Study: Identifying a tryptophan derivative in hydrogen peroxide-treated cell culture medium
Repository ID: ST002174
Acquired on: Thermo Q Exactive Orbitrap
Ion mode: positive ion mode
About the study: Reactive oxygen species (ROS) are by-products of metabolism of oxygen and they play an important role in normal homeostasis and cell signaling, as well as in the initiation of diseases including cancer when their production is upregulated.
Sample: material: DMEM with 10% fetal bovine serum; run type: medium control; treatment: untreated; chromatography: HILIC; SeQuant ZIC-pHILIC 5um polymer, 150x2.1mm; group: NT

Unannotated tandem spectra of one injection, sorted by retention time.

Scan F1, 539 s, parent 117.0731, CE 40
71.063 999

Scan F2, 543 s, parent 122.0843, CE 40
75.076 999
122.085 195

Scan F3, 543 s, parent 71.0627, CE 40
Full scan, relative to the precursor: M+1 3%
69.047 16
71.063 999

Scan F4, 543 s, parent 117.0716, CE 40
71.063 999
117.068 139

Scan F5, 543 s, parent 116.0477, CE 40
70.066 999

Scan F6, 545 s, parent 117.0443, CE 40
71.063 999

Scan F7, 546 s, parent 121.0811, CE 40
74.073 999
74.079 293
75.076 95
121.080 177

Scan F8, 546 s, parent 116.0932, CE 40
69.815 66
70.066 999
74.981 67
100.556 61
112.194 75

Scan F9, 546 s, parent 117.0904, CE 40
71.063 999

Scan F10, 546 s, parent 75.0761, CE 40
56.013 5
73.061 15
75.076 999

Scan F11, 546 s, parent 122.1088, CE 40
75.076 999

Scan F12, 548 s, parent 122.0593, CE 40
75.076 999

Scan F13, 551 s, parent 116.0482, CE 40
70.066 999

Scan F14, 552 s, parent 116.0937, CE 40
51.806 74
70.066 999
108.584 76

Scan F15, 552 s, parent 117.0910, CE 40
71.063 999

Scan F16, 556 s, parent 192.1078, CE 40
98.078 565
101.069 230
127.076 184
130.067 270
145.099 999
156.074 219
174.085 733
192.108 84

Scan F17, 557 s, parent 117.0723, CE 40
71.063 999

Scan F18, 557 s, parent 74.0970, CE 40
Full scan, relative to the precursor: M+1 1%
50.288 22
54.011 28
60.791 22
68.760 22
74.097 999

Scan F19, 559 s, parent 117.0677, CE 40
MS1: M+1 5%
55.952 445
65.039 392
73.085 402
78.877 392
85.107 401
91.055 999

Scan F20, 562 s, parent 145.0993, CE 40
70.056 50
98.078 999
114.073 89
127.076 366
145.099 555

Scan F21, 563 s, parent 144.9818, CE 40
62.930 51
70.056 45
98.078 999
114.073 93
121.966 73
127.076 347

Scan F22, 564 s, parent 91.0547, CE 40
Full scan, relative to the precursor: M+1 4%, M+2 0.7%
59.302 142
61.581 144
62.656 190
65.039 309
91.055 999

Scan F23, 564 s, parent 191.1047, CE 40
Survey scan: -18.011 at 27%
62.159 384
62.658 375
66.615 360
67.858 420
75.523 380
78.600 423
123.220 336
144.097 999
145.263 428
145.841 396

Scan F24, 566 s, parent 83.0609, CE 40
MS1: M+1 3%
55.059 688
55.321 752
66.675 999

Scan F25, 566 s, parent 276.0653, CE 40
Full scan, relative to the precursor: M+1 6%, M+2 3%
55.312 157
56.076 147
59.334 185
62.677 208
69.034 247
83.196 157
100.112 999
219.289 584

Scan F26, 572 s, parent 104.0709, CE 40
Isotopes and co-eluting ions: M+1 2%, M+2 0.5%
66.585 715
69.813 999
73.858 719
80.222 837
80.435 696
86.061 758

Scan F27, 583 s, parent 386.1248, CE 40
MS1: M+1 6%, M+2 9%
67.972 84
88.022 205
115.873 98
134.027 239
137.059 322
165.798 90
216.100 999
325.152 91
354.737 102
386.126 181

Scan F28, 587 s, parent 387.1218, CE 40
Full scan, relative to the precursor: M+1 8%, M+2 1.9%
88.022 569
134.027 450
137.058 215
138.056 775
216.073 659
216.101 999
279.258 200
296.290 162
387.123 587

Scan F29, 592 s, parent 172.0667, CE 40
60.057 396
60.061 89
77.028 999
78.037 273
107.066 118
154.044 136
157.076 96
172.067 126

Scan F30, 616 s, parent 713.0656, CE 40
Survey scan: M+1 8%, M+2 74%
66.984 476
157.078 553
709.917 999
710.046 709

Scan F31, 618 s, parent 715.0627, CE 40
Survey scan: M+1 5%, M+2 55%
179.040 801
255.168 669
265.137 617
285.046 839
340.049 999

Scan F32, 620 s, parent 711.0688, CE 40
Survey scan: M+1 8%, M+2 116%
157.078 288
177.044 999
179.040 371
226.189 396
283.052 301
285.047 623
336.053 690
338.049 847
340.049 423
353.415 294
391.052 358
444.055 698
446.048 286

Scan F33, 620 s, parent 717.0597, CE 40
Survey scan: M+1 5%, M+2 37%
54.268 666
81.362 620
87.455 729
88.355 731
88.622 633
97.700 727
168.579 717
186.931 999
317.448 677
482.227 692

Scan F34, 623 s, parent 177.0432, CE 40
67.415 964
100.532 999

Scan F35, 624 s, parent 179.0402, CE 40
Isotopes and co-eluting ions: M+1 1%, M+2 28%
51.810 716
62.659 986
66.381 761
70.476 787
82.336 829
104.534 813
115.404 999
139.992 986

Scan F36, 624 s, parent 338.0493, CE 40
127.142 835
191.790 799
279.250 919
284.169 959
292.949 999

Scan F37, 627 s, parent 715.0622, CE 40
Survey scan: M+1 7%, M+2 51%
177.043 524
179.041 989
279.247 298
285.047 674
287.044 466
338.050 592
340.047 999
342.043 402
391.053 359
393.047 494
395.046 425
446.052 461
448.051 617
709.422 427

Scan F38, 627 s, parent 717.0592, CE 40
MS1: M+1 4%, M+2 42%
53.924 174
55.081 163
88.033 140
157.077 164
218.074 999
226.190 210
710.048 153

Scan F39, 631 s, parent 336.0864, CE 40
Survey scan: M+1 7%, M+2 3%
104.107 729
176.962 532
202.978 274
226.191 218
336.088 999

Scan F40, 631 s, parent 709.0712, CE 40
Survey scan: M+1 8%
126.170 455
176.229 378
177.043 999
285.047 733
336.053 787
338.050 764
353.437 711

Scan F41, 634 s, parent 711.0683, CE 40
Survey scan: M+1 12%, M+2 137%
137.116 119
177.043 418
179.040 400
218.098 518
283.049 335
285.046 423
336.052 503
338.049 999
340.046 309
391.053 289
442.063 143
444.055 360
446.051 352
618.342 120

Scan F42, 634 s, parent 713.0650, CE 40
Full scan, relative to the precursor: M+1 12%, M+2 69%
133.841 311
177.043 541
179.040 583
220.849 999
283.047 347
285.045 511
336.055 350
338.050 782
340.047 653
342.042 285
444.052 314
446.055 572
506.670 285
704.221 335

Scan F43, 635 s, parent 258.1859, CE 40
81.031 290
104.108 932
171.141 307
220.161 999
226.196 408
240.175 320

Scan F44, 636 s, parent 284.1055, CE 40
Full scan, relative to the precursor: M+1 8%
55.056 40
71.074 67
86.097 179
98.984 71
101.041 69
125.000 124
184.074 51
218.111 257
226.196 54
255.136 46
279.242 50
284.106 999

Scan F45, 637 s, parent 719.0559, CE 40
50.175 705
52.430 836
54.718 999
74.358 850
121.241 820
152.224 721
159.803 792
226.191 821
461.612 976

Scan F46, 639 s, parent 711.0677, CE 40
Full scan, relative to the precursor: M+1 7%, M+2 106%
171.146 280
177.044 375
179.041 352
222.179 422
226.191 247
279.254 281
283.049 364
285.046 300
322.201 254
336.053 389
338.051 999
444.059 359
627.624 255
671.524 274

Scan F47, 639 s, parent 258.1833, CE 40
59.952 72
104.107 204
215.075 118
215.100 999

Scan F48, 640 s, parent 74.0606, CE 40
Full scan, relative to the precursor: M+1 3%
56.050 999
57.034 519
74.061 752

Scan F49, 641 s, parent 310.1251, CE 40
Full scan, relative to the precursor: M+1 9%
85.042 201
103.075 226
118.150 178
131.047 266
133.842 186
148.073 574
218.121 999
218.250 208
310.128 223

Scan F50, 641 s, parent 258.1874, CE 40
56.548 160
88.356 163
103.355 170
179.771 152
218.107 999
246.353 161

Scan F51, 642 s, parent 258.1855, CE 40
80.102 169
104.107 739
218.102 999

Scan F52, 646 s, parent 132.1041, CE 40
67.682 62
74.723 67
78.263 65
90.055 999
96.687 60
114.066 63

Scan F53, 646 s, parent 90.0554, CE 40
57.465 161
62.873 158
64.538 180
66.227 166
69.840 157
72.081 999
81.804 191
90.056 207

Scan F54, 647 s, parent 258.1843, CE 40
53.956 158
76.964 151
186.940 208
218.101 999

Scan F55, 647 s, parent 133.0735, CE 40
90.055 524
91.052 517
91.059 999
133.073 222

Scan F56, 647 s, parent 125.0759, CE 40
60.057 772
78.068 999
107.066 220

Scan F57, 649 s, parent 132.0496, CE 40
87.056 45
90.055 999

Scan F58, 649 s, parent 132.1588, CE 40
50.213 677
76.079 786
80.919 803
100.529 999
101.572 681
102.345 733
104.569 733
130.178 623

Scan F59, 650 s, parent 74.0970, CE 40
56.050 999
57.034 500
74.097 523

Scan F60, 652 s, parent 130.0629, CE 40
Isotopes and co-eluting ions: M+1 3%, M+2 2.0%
84.058 999
130.063 270
